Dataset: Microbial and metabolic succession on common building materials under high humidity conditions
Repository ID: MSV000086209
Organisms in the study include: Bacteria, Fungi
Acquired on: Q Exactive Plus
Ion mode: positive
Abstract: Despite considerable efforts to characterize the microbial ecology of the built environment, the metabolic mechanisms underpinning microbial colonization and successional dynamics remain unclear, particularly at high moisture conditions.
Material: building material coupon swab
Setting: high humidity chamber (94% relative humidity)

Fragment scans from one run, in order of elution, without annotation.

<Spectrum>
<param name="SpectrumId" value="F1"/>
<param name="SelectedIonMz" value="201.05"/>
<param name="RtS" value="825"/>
<x>175.035 173.062 146.071 145.103 145.067 127.056 117.072 115.056 109.103 108.046 102.093 98.986 95.087 91.056 88.077 81.072 69.071 67.056 57.071 57.035 55.056 55.019</x>
<intensity>19.4 62.5 9.3 9.3 100.0 18.6 44.4 11.2 49.5 28.2 10.0 15.0 20.8 12.8 18.3 25.0 12.3 64.9 39.8 8.9 12.0 8.3</intensity>
</Spectrum>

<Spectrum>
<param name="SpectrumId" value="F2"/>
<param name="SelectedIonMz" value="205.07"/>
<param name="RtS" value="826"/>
<x>149.025 145.103 121.030 105.072 85.030 72.879 60.083 60.046 57.071</x>
<intensity>100.0 5.7 10.7 7.6 32.3 5.0 5.3 6.1 25.6</intensity>
</Spectrum>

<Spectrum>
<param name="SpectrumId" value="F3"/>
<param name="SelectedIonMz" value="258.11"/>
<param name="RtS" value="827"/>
<x>184.077 113.867 104.109 89.968 87.024 70.070 57.071</x>
<intensity>15.8 18.9 100.0 13.1 12.0 10.8 24.6</intensity>
</Spectrum>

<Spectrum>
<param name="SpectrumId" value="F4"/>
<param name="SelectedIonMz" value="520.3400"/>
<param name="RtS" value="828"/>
<x>510.676 501.237 442.314 335.260 329.229 304.196 184.076 130.161 95.087 93.072 91.056 89.062 86.098 84.083 81.072 79.056 75.028 74.098 73.048 73.030 67.056 55.056</x>
<intensity>9.5 8.4 8.8 52.8 8.0 13.0 16.3 100.0 27.8 17.3 8.6 11.6 10.7 38.2 43.0 31.0 10.1 35.1 15.4 9.8 43.2 8.2</intensity>
</Spectrum>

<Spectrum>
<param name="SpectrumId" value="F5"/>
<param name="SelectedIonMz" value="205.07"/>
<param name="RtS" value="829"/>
<x>187.151 150.028 149.025 147.119 145.103 145.067 131.087 121.030 119.087 109.103 107.087 105.072 93.072 91.056 85.030 81.072 79.056 72.881 69.071 60.046 59.051 57.071</x>
<intensity>15.6 5.3 100.0 6.1 6.6 4.7 6.5 15.6 5.4 6.0 6.3 16.9 7.2 4.8 30.8 4.6 5.1 5.0 5.5 6.8 5.0 23.1</intensity>
</Spectrum>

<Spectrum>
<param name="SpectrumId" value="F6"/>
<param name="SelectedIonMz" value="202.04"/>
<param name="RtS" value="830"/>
<x>175.035 173.062 147.119 145.103 145.066 133.102 131.087 129.072 127.056 119.087 117.072 115.056 109.103 108.046 107.087 105.072 95.087 93.072 91.056 81.071 79.056 67.056</x>
<intensity>25.1 58.6 10.4 10.9 99.6 19.3 27.9 17.0 18.2 27.6 100.0 9.5 20.6 20.2 10.3 27.6 21.8 18.8 34.5 30.6 19.7 23.0</intensity>
</Spectrum>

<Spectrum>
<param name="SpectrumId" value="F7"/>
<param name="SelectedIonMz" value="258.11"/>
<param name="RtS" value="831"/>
<x>258.112 161.062 125.002 104.109 103.077 95.087 91.056 89.061 86.098 83.087 81.071 76.041 71.087 69.071 67.056 60.082 57.071 55.056</x>
<intensity>18.3 3.8 20.3 100.0 4.5 11.7 8.1 8.4 22.3 3.1 11.9 14.7 7.5 8.2 8.9 12.0 25.7 13.3</intensity>
</Spectrum>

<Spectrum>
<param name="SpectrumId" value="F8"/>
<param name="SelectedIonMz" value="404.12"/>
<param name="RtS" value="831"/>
<x>372.100 362.242 361.243 360.241 169.037 168.058 167.057 166.060 165.057 153.023 152.026 151.044 151.026 150.046 149.047</x>
<intensity>5.8 12.1 28.1 28.2 7.7 4.6 11.0 5.3 43.2 6.9 12.3 17.7 47.6 28.9 100.0</intensity>
</Spectrum>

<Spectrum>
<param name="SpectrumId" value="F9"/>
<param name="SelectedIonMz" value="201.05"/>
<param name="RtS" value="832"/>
<x>173.062 145.103 145.067 127.056 117.072 115.056 109.103 108.046 107.087 102.093 98.986 95.087 91.056 89.975 88.077 81.072 79.056 69.071 67.056 57.071 55.056 51.028</x>
<intensity>58.9 8.4 100.0 21.7 38.4 4.9 4.8 22.0 4.9 5.8 10.3 10.7 6.9 5.6 9.9 8.5 4.2 5.2 28.1 20.3 5.1 5.2</intensity>
</Spectrum>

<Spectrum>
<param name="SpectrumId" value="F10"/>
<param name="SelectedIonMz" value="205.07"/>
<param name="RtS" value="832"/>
<x>150.029 149.025 131.087 121.031 109.103 105.072 89.974 85.030 81.072 81.035 79.056 72.879 60.046 57.071</x>
<intensity>7.7 100.0 7.8 8.3 5.8 7.5 6.0 30.8 11.4 4.2 7.1 9.0 4.4 20.6</intensity>
</Spectrum>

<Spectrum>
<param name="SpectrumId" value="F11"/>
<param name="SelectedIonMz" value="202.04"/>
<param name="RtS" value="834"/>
<x>185.135 175.034 173.061 159.119 147.118 145.102 145.067 143.087 133.103 131.087 129.071 119.087 117.072 115.056 109.103 108.046 105.072 95.087 91.056 81.072 69.071 67.056</x>
<intensity>18.6 32.6 47.3 21.2 25.8 17.4 79.9 20.2 18.9 34.9 23.1 31.0 100.0 18.2 25.4 49.3 39.9 39.4 60.7 46.5 19.7 34.1</intensity>
</Spectrum>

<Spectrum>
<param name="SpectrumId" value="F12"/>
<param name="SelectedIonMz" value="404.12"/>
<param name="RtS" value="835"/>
<x>372.101 362.239 361.243 360.241 169.037 167.058 165.057 153.023 152.026 151.044 151.026 150.047 149.047</x>
<intensity>4.0 10.7 33.8 32.2 5.1 13.8 6.4 5.3 10.8 17.1 38.4 24.1 100.0</intensity>
</Spectrum>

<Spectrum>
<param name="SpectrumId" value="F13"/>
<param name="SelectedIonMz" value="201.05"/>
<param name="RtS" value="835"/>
<x>175.034 173.062 145.103 145.067 127.056 117.072 109.103 108.046 105.072 102.093 98.986 95.087 91.056 89.973 89.035 88.077 81.072 80.051 69.072 67.056 57.071 55.056</x>
<intensity>29.7 90.3 15.3 100.0 18.8 62.2 13.3 72.8 10.6 13.6 12.8 16.1 15.9 11.3 10.4 22.9 14.8 13.9 9.0 19.2 21.5 11.1</intensity>
</Spectrum>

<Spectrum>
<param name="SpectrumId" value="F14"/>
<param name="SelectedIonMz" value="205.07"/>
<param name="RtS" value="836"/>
<x>161.980 149.025 119.088 113.875 105.072 91.056 89.977 85.030 81.072 81.035 72.883 60.046 57.071</x>
<intensity>6.2 100.0 5.4 8.0 9.9 10.2 7.4 28.0 7.0 8.5 7.4 5.8 28.2</intensity>
</Spectrum>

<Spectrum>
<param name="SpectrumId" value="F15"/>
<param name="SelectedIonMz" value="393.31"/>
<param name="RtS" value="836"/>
<x>381.759 376.262 302.186 233.156 209.130 160.099 142.088 118.088 114.093 113.878 94.037 89.977 84.082 72.082 57.071 55.056</x>
<intensity>3.3 54.9 3.3 21.9 4.2 11.3 11.6 12.2 30.4 3.2 3.3 3.0 13.5 100.0 6.8 6.4</intensity>
</Spectrum>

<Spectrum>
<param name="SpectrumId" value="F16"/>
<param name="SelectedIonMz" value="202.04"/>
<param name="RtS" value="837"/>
<x>175.035 173.062 159.120 147.119 145.103 145.067 133.103 131.087 119.087 117.072 115.041 109.103 108.046 107.087 105.072 95.087 91.056 81.071 80.051 79.056 67.056 55.056</x>
<intensity>43.7 51.8 20.1 16.6 46.6 75.9 41.1 39.5 39.3 100.0 18.3 33.0 59.7 17.7 52.0 50.6 37.4 37.8 16.4 19.5 49.7 16.8</intensity>
</Spectrum>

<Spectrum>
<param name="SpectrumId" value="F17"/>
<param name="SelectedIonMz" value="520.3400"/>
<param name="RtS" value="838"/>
<x>455.524 335.262 281.055 242.077 184.076 149.047 131.165 130.161 113.874 95.087 93.072 89.976 86.098 84.082 81.072 79.056 75.028 74.098 73.049 73.030 67.056 55.056</x>
<intensity>4.6 26.0 5.3 3.7 6.7 5.4 5.1 100.0 4.4 6.9 16.9 4.5 6.4 13.3 17.1 16.0 5.2 6.1 7.3 4.3 19.3 4.4</intensity>
</Spectrum>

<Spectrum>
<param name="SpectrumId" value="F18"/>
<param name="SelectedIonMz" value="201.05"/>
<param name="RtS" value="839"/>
<x>175.035 173.062 159.119 145.103 145.067 119.087 117.072 115.056 114.099 113.877 108.046 102.093 98.986 95.087 91.056 89.977 88.077 81.071 80.051 67.056 57.071 55.056</x>
<intensity>13.1 73.4 27.8 48.3 100.0 21.5 57.3 15.0 11.1 16.0 95.0 13.0 24.3 18.5 12.6 12.9 17.8 22.1 13.9 16.2 27.0 11.7</intensity>
</Spectrum>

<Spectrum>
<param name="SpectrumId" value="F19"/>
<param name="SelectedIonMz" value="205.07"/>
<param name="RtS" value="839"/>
<x>150.029 149.025 147.119 131.088 121.030 107.087 105.072 95.087 91.056 85.030 81.072 81.035 79.056 65.040 60.046 57.071</x>
<intensity>5.4 100.0 5.3 4.5 13.0 5.5 8.6 6.1 7.1 28.1 6.0 4.8 5.2 5.6 5.4 17.7</intensity>
</Spectrum>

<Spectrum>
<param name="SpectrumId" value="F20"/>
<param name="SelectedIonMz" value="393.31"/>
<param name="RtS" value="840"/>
<x>377.270 376.262 375.897 320.070 302.191 234.161 233.157 160.099 157.910 145.103 142.087 133.030 132.091 131.088 118.088 114.093 89.974 85.086 84.082 72.082 57.071 55.056</x>
<intensity>5.7 32.4 4.4 3.7 6.7 4.4 34.1 5.4 3.4 3.5 5.4 7.1 7.2 7.4 16.7 38.2 3.4 3.6 12.3 100.0 5.9 8.1</intensity>
</Spectrum>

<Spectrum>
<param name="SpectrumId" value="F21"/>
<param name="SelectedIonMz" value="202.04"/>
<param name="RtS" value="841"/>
<x>175.034 173.062 159.119 147.119 145.103 145.067 133.103 131.087 119.087 117.072 109.103 108.046 107.087 105.072 98.986 95.087 93.072 91.056 81.071 69.071 67.056 55.056</x>
<intensity>100.0 54.4 33.2 49.0 64.2 100.0 31.7 40.2 59.2 61.6 38.2 76.2 57.0 55.6 40.7 59.5 37.2 43.9 63.6 17.3 57.6 35.0</intensity>
</Spectrum>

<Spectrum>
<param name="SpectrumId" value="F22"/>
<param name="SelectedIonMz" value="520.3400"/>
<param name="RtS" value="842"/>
<x>367.337 335.260 241.053 184.077 149.047 131.164 130.161 107.087 105.071 104.109 95.087 93.071 91.056 89.974 86.098 84.082 81.072 79.056 74.098 73.049 73.030 67.056</x>
<intensity>4.0 26.2 13.8 14.2 4.7 4.3 100.0 4.5 6.5 5.8 15.7 8.3 4.0 4.5 6.4 5.6 7.5 13.6 7.8 5.3 5.4 25.0</intensity>
</Spectrum>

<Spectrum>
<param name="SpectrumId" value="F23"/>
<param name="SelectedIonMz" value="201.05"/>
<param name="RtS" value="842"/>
<x>175.035 173.062 168.104 159.119 145.103 145.067 131.088 117.072 109.103 108.046 107.087 102.093 98.986 95.087 93.071 88.077 81.072 80.051 69.072 67.056 57.071 55.056</x>
<intensity>38.0 64.2 11.1 35.8 36.4 100.0 13.8 53.2 12.6 73.5 14.0 26.3 29.8 27.5 11.9 38.0 47.1 11.9 26.2 32.2 28.0 23.2</intensity>
</Spectrum>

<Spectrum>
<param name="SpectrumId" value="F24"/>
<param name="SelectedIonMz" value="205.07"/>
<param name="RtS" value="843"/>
<x>149.025 121.030 113.877 106.051 91.056 85.030 80.958 57.071</x>
<intensity>100.0 12.1 10.1 6.8 7.2 24.7 5.3 13.2</intensity>
</Spectrum>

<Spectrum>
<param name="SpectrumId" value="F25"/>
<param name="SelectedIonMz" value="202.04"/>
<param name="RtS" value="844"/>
<x>175.035 173.062 159.119 147.119 146.070 145.103 145.066 131.087 119.087 117.072 115.041 109.103 108.046 107.087 105.072 95.087 93.072 91.056 81.071 69.071 67.056 55.056</x>
<intensity>90.0 71.0 30.8 43.4 29.2 47.8 100.0 41.2 50.2 72.7 17.1 51.2 70.9 35.5 55.7 55.5 32.7 40.0 49.7 26.1 51.0 31.9</intensity>
</Spectrum>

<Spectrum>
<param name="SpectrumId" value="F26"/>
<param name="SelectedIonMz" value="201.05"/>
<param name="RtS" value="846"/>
<x>175.034 173.062 159.118 145.103 145.067 131.087 127.056 119.087 117.072 115.056 108.046 105.071 102.093 95.087 93.072 91.056 88.077 81.072 79.056 69.071 67.056 57.071</x>
<intensity>29.3 54.7 20.2 33.3 100.0 14.6 22.8 12.6 49.3 12.9 52.3 14.0 8.0 20.1 12.5 22.5 31.3 25.5 12.0 18.2 31.9 17.2</intensity>
</Spectrum>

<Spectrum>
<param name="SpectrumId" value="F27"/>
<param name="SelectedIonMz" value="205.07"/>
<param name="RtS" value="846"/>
<x>205.071 187.078 161.098 150.029 149.025 133.067 131.088 121.030 119.051 107.087 107.051 105.072 91.056 85.030 69.071 67.056 65.040 60.046 57.071</x>
<intensity>3.1 6.5 5.0 5.9 100.0 5.4 4.9 10.6 5.0 4.3 4.5 5.9 9.6 21.4 3.7 3.9 5.0 4.8 18.2</intensity>
</Spectrum>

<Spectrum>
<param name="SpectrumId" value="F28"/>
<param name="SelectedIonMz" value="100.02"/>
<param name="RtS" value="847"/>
<x>89.976 83.087 83.051 81.072 80.994 72.881 72.054 71.051 70.039 69.035 59.051 58.067 55.056 55.019 53.040</x>
<intensity>7.9 100.0 9.9 28.7 4.7 8.5 5.1 7.5 8.8 83.3 9.2 28.0 99.6 5.7 4.6</intensity>
</Spectrum>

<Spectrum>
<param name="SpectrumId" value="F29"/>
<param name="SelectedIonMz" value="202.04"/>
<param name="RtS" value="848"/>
<x>175.035 173.062 159.118 147.119 146.070 145.103 145.066 133.103 127.056 119.087 117.072 115.056 109.103 108.046 107.087 105.072 95.087 93.071 91.056 81.072 67.056 55.056</x>
<intensity>40.6 51.1 19.4 17.9 9.9 19.8 100.0 9.5 9.2 23.5 34.9 9.3 31.6 36.4 16.6 29.2 27.1 19.3 22.3 32.0 29.7 9.9</intensity>
</Spectrum>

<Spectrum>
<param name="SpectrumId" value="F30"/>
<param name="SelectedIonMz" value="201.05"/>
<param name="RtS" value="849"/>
<x>175.034 173.062 159.119 145.103 145.067 131.087 127.056 119.087 117.072 109.103 108.046 105.072 102.093 98.986 95.087 91.056 88.077 81.071 69.071 67.056 57.071 55.056</x>
<intensity>21.6 58.8 15.1 35.6 100.0 12.1 12.9 6.9 38.1 16.7 42.2 12.4 17.2 11.7 19.4 19.2 20.7 17.4 7.5 22.8 11.5 6.8</intensity>
</Spectrum>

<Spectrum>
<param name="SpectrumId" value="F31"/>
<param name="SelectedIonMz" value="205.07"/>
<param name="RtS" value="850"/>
<x>187.078 159.083 150.029 149.025 131.176 121.030 113.874 100.080 91.120 91.056 86.895 85.030 81.035 65.040 57.071 56.081</x>
<intensity>7.0 5.4 5.7 100.0 5.4 6.6 7.2 4.2 4.4 6.2 3.7 22.7 8.0 4.9 20.2 3.3</intensity>
</Spectrum>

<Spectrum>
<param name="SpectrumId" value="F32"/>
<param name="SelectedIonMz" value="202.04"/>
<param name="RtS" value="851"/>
<x>175.034 173.062 159.119 147.118 146.070 145.103 145.067 133.103 133.051 127.056 119.087 117.072 109.103 108.046 107.087 105.072 95.087 93.071 91.056 81.072 69.071 67.056</x>
<intensity>48.5 56.0 26.4 37.0 25.6 39.2 100.0 31.5 13.0 21.2 49.5 39.4 41.0 52.3 42.0 54.8 55.2 25.1 34.5 61.7 20.8 47.0</intensity>
</Spectrum>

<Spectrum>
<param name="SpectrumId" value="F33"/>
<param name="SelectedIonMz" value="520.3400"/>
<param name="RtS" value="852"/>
<x>335.263 281.056 184.076 149.047 125.002 113.878 104.110 95.087 93.072 91.056 89.061 86.098 84.082 81.072 80.970 79.056 75.028 74.098 73.049 67.056 60.082 55.056</x>
<intensity>26.9 8.8 100.0 7.1 30.3 9.4 8.1 25.7 33.6 11.1 9.4 47.8 9.5 24.7 6.8 14.9 10.8 10.9 30.9 37.4 9.4 7.7</intensity>
</Spectrum>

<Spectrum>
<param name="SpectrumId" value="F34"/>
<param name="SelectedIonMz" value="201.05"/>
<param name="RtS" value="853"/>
<x>175.035 173.062 159.119 145.103 145.067 131.087 127.056 117.072 115.056 108.046 105.071 102.093 98.986 95.087 91.056 88.078 81.072 74.062 72.046 69.071 67.056 57.071</x>
<intensity>34.3 60.7 24.1 50.7 100.0 15.8 17.7 50.0 17.5 75.8 21.9 26.1 44.7 27.9 19.4 50.3 29.6 17.0 30.1 23.0 34.5 23.4</intensity>
</Spectrum>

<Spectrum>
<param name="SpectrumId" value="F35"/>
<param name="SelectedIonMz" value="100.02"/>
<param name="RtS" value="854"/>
<x>83.087 83.051 81.072 81.035 79.056 71.051 70.039 69.035 59.051 58.067 57.035 55.056 53.040</x>
<intensity>100.0 13.8 18.8 3.2 6.5 7.2 5.3 81.1 3.5 38.2 3.9 88.6 5.7</intensity>
</Spectrum>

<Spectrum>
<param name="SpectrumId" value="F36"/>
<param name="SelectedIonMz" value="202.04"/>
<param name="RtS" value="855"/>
<x>175.035 173.062 159.119 147.119 146.070 145.103 145.067 133.103 119.087 117.072 109.103 108.046 107.087 105.072 95.087 93.071 91.056 81.072 79.056 72.046 67.056 55.056</x>
<intensity>62.9 60.6 25.9 46.6 23.9 22.2 100.0 35.0 44.5 48.3 38.3 54.0 28.9 50.1 66.6 22.7 36.8 57.6 21.3 28.8 43.7 20.5</intensity>
</Spectrum>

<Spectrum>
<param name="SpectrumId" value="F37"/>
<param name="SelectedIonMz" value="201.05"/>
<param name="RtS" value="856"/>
<x>175.035 173.062 159.119 145.103 145.067 127.056 117.072 115.056 109.103 108.046 105.072 102.093 98.986 95.087 91.056 88.078 81.072 80.051 72.046 69.071 67.056 57.071</x>
<intensity>13.8 64.5 13.8 17.0 100.0 19.6 39.7 22.5 10.5 43.1 6.6 7.1 16.0 12.2 6.7 20.0 17.5 6.2 16.8 14.2 20.0 11.9</intensity>
</Spectrum>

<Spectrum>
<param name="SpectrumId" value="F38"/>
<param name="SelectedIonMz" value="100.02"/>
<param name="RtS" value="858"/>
<x>83.087 83.051 82.075 81.072 79.056 71.051 70.039 69.035 59.051 58.067 55.056 53.040</x>
<intensity>100.0 13.7 5.0 16.0 7.2 12.9 9.2 89.2 10.1 36.9 74.5 10.1</intensity>
</Spectrum>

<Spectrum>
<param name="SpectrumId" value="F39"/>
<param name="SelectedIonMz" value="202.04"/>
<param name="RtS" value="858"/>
<x>175.035 173.062 147.119 145.103 145.067 133.103 127.056 121.103 119.087 117.072 109.103 108.046 107.087 105.072 98.986 95.087 91.056 81.072 79.056 69.071 67.056 55.056</x>
<intensity>56.9 51.9 30.9 11.7 100.0 26.6 11.2 24.4 21.6 50.5 28.9 53.3 26.7 43.7 18.3 56.6 11.8 37.1 12.4 19.6 32.4 11.7</intensity>
</Spectrum>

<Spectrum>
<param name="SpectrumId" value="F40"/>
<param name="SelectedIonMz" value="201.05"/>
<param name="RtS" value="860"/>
<x>175.034 173.062 145.103 145.067 127.056 117.072 115.056 109.103 108.046 102.093 98.986 95.087 91.056 88.077 81.071 80.051 72.046 70.075 69.071 67.056 57.071 55.056</x>
<intensity>32.9 62.7 10.9 100.0 23.5 48.9 9.5 9.9 63.8 20.2 27.4 11.3 10.7 32.9 20.5 8.3 10.6 9.3 11.3 23.4 20.7 10.6</intensity>
</Spectrum>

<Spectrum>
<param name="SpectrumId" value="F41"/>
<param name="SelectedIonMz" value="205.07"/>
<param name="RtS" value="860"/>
<x>149.025 121.030 113.883 107.050 89.977 85.030 72.882 57.071</x>
<intensity>100.0 6.9 6.4 5.4 7.0 33.5 6.3 23.0</intensity>
</Spectrum>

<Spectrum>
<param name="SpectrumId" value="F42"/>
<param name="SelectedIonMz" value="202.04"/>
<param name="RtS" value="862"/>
<x>175.035 173.062 147.118 145.103 145.067 131.051 121.103 119.087 117.071 109.103 108.046 107.087 105.072 95.087 93.071 91.056 81.071 79.056 72.046 69.071 67.056 55.056</x>
<intensity>84.7 34.6 22.3 38.2 96.9 12.6 15.9 23.5 22.7 42.1 100.0 21.6 52.5 68.6 17.7 41.1 47.6 14.4 13.1 21.3 55.7 17.1</intensity>
</Spectrum>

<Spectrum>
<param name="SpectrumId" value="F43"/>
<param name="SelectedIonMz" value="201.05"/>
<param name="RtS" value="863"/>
<x>175.035 173.062 168.105 145.103 145.067 137.966 127.056 117.071 115.056 109.103 108.046 102.093 98.986 95.087 88.077 81.072 80.051 74.062 69.071 67.056 57.071 55.056</x>
<intensity>38.0 58.3 10.7 13.7 85.1 8.7 9.3 42.9 12.9 12.1 100.0 14.8 29.5 24.6 54.1 25.9 9.5 9.0 13.7 39.3 32.1 12.6</intensity>
</Spectrum>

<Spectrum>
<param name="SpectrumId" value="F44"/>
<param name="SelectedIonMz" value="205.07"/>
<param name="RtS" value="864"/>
<x>149.134 149.025 121.030 113.879 85.030 80.931 57.071</x>
<intensity>6.9 100.0 13.6 8.0 16.5 6.1 9.9</intensity>
</Spectrum>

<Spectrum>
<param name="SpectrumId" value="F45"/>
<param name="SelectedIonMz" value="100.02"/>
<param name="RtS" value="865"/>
<x>83.087 83.051 81.072 79.056 71.051 70.039 69.035 59.051 58.067 57.035 55.056 53.040</x>
<intensity>100.0 11.0 20.5 5.6 14.3 12.4 92.1 9.2 35.1 6.5 73.9 10.1</intensity>
</Spectrum>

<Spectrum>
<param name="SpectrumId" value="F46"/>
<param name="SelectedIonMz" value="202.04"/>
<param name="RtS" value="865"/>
<x>175.035 173.062 157.052 147.119 146.070 145.103 145.067 133.103 133.051 119.087 117.071 115.040 109.103 108.046 105.071 98.986 95.087 93.072 81.071 80.051 69.071 67.056</x>
<intensity>100.0 43.0 13.6 16.2 14.1 15.2 63.2 17.2 13.7 18.2 42.3 14.3 43.2 94.2 32.6 14.2 43.4 16.0 41.1 18.3 19.3 53.1</intensity>
</Spectrum>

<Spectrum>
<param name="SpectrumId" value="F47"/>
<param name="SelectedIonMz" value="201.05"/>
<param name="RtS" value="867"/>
<x>175.035 173.062 168.104 159.120 145.067 137.966 127.056 117.072 113.876 109.103 108.046 102.093 95.087 88.077 81.071 80.051 73.980 71.051 69.071 67.056 57.071 55.056</x>
<intensity>42.8 57.5 10.0 9.7 100.0 7.9 13.8 34.4 9.8 12.3 74.9 16.9 13.2 30.7 28.7 9.5 7.6 10.5 8.0 34.9 14.5 8.1</intensity>
</Spectrum>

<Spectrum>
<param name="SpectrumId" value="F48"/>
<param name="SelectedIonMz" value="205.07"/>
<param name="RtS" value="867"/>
<x>193.234 178.147 167.836 159.083 150.029 149.025 138.057 121.030 120.128 113.874 95.087 89.973 85.030 60.082 60.046 57.071</x>
<intensity>3.8 3.7 3.4 3.7 5.3 100.0 3.5 12.3 3.5 4.5 4.5 3.5 24.2 4.4 4.9 20.4</intensity>
</Spectrum>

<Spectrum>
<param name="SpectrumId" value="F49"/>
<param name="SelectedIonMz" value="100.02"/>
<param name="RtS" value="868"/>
<x>83.087 83.051 81.072 81.035 79.056 71.051 70.038 69.035 59.070 59.051 58.067 55.056 53.040</x>
<intensity>100.0 15.4 20.0 6.2 8.3 12.5 9.4 92.8 3.2 8.1 29.1 72.7 10.4</intensity>
</Spectrum>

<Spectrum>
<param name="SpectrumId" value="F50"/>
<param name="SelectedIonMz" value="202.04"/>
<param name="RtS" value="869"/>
<x>175.035 173.062 157.051 145.103 145.066 133.103 133.051 129.020 119.087 117.071 115.040 113.878 109.103 108.046 107.087 105.072 98.986 95.087 91.056 81.071 67.056 55.055</x>
<intensity>100.0 50.6 18.5 20.2 68.2 19.1 25.2 23.7 48.1 24.8 16.3 16.1 46.8 86.7 22.8 28.3 20.8 51.7 17.3 54.0 55.5 16.9</intensity>
</Spectrum>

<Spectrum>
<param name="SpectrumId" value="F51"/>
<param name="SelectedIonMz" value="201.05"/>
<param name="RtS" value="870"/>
<x>175.035 173.062 168.104 145.103 145.067 137.965 127.056 117.072 109.103 108.046 105.072 102.093 98.986 95.087 88.077 81.072 80.051 74.062 69.072 67.056 57.071 55.056</x>
<intensity>59.2 35.0 12.0 19.7 83.4 12.9 11.2 34.4 18.9 100.0 13.9 32.4 47.4 35.9 73.7 35.2 19.3 11.4 36.4 48.9 50.4 12.9</intensity>
</Spectrum>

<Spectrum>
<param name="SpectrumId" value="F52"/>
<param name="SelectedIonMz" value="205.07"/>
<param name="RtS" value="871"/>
<x>149.135 149.025 121.030 107.087 95.087 85.030 81.072 65.040 57.072</x>
<intensity>3.5 100.0 12.2 3.0 3.1 23.3 4.1 3.3 19.2</intensity>
</Spectrum>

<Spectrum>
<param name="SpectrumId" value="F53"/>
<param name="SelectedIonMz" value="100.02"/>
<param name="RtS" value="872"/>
<x>83.087 83.051 81.072 79.056 71.051 70.038 69.035 59.051 58.067 57.035 55.056 55.019 53.040</x>
<intensity>100.0 12.8 16.3 7.7 12.0 10.8 79.7 9.6 28.9 5.8 75.0 3.0 10.6</intensity>
</Spectrum>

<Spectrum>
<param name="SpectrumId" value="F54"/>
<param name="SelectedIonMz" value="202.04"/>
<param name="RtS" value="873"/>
<x>175.035 173.062 159.118 145.104 145.067 117.072 115.041 113.876 109.103 108.046 107.087 105.071 98.986 95.087 93.072 91.056 81.072 80.051 79.056 67.056 57.071 55.056</x>
<intensity>80.4 18.8 17.7 15.8 21.6 16.2 18.0 17.3 25.4 100.0 30.6 19.4 50.9 24.0 19.5 25.3 50.6 19.0 17.1 64.5 18.8 23.9</intensity>
</Spectrum>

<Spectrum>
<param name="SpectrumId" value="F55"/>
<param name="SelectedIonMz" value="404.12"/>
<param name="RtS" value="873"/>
<x>362.240 361.243 360.240 329.754 248.886 244.926 211.190 169.036 167.059 153.023 152.026 151.044 151.026 150.048 149.047 113.879 72.882 57.947</x>
<intensity>8.4 42.2 36.6 5.9 4.9 6.4 5.5 6.9 7.7 7.2 12.7 17.3 59.8 34.1 100.0 5.2 5.3 3.9</intensity>
</Spectrum>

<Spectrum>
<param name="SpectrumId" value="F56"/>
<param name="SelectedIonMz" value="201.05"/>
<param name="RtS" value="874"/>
<x>175.035 173.062 168.105 159.119 145.104 145.067 117.071 113.876 109.103 108.046 102.093 98.986 95.087 93.071 88.077 81.072 80.051 74.062 69.071 67.056 57.071 55.056</x>
<intensity>41.1 13.0 10.7 10.8 14.9 29.9 10.5 9.8 10.4 100.0 12.0 13.0 29.5 11.2 41.3 30.4 15.6 13.1 12.8 11.5 12.5 10.6</intensity>
</Spectrum>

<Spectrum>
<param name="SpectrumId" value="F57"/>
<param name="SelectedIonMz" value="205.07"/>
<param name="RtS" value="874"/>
<x>150.029 149.025 121.103 121.030 93.072 85.030 81.035 60.082 60.046 57.071</x>
<intensity>4.2 100.0 3.9 11.9 3.6 29.9 7.7 3.3 3.3 18.8</intensity>
</Spectrum>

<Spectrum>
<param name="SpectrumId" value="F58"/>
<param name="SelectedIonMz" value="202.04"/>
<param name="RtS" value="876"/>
<x>185.099 175.035 162.116 161.098 157.103 157.052 146.074 145.067 133.103 133.067 121.067 119.088 117.071 109.103 108.046 105.072 98.986 95.087 89.978 81.072 79.056 67.056</x>
<intensity>7.0 22.2 4.5 100.0 4.6 5.9 7.5 13.7 8.6 4.3 3.8 7.2 5.1 6.4 21.2 20.9 5.9 3.9 5.9 7.0 4.5 6.6</intensity>
</Spectrum>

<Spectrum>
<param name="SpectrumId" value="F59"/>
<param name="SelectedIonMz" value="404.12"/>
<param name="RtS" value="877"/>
<x>362.243 361.243 360.241 169.037 167.058 153.023 152.027 151.043 151.026 150.046 149.047</x>
<intensity>8.3 23.5 26.9 7.0 8.2 7.1 10.6 13.6 48.3 27.6 100.0</intensity>
</Spectrum>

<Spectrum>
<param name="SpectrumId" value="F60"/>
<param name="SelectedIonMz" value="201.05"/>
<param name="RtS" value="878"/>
<x>175.035 169.099 159.120 145.103 145.067 112.143 109.103 108.046 105.072 102.093 101.062 98.986 95.087 88.077 81.071 80.051 74.061 70.074 69.072 67.056 57.071 55.056</x>
<intensity>49.2 9.0 11.5 17.9 14.9 8.5 12.7 100.0 9.3 16.9 9.0 16.5 13.9 60.1 20.2 21.0 10.1 9.6 32.4 15.5 20.9 8.4</intensity>
</Spectrum>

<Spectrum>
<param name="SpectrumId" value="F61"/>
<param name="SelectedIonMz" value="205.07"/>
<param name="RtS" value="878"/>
<x>162.102 150.029 149.025 121.030 107.087 85.030 83.051 81.035 79.056 67.056 60.082 57.072</x>
<intensity>13.9 8.0 100.0 11.0 9.9 27.3 18.7 3.9 3.4 3.1 3.1 22.9</intensity>
</Spectrum>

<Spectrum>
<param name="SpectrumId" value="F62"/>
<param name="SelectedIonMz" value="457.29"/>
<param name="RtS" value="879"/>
<x>455.515 455.339 404.163 385.204 318.867 121.067 113.871 112.892 107.087 95.087 93.072 89.974 81.072 81.035 74.098 69.071 67.056 64.944 55.988</x>
<intensity>13.0 100.0 13.4 10.7 10.4 9.4 10.3 7.1 11.3 15.8 10.2 9.9 36.5 12.5 15.3 7.3 7.0 7.5 6.1</intensity>
</Spectrum>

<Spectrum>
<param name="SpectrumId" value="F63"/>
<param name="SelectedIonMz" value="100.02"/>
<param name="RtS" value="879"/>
<x>83.087 83.051 81.072 71.051 70.038 69.035 59.051 58.067 57.035 55.056 55.019 53.040</x>
<intensity>93.7 15.1 19.6 17.3 11.1 100.0 5.1 34.0 3.7 74.2 3.4 9.6</intensity>
</Spectrum>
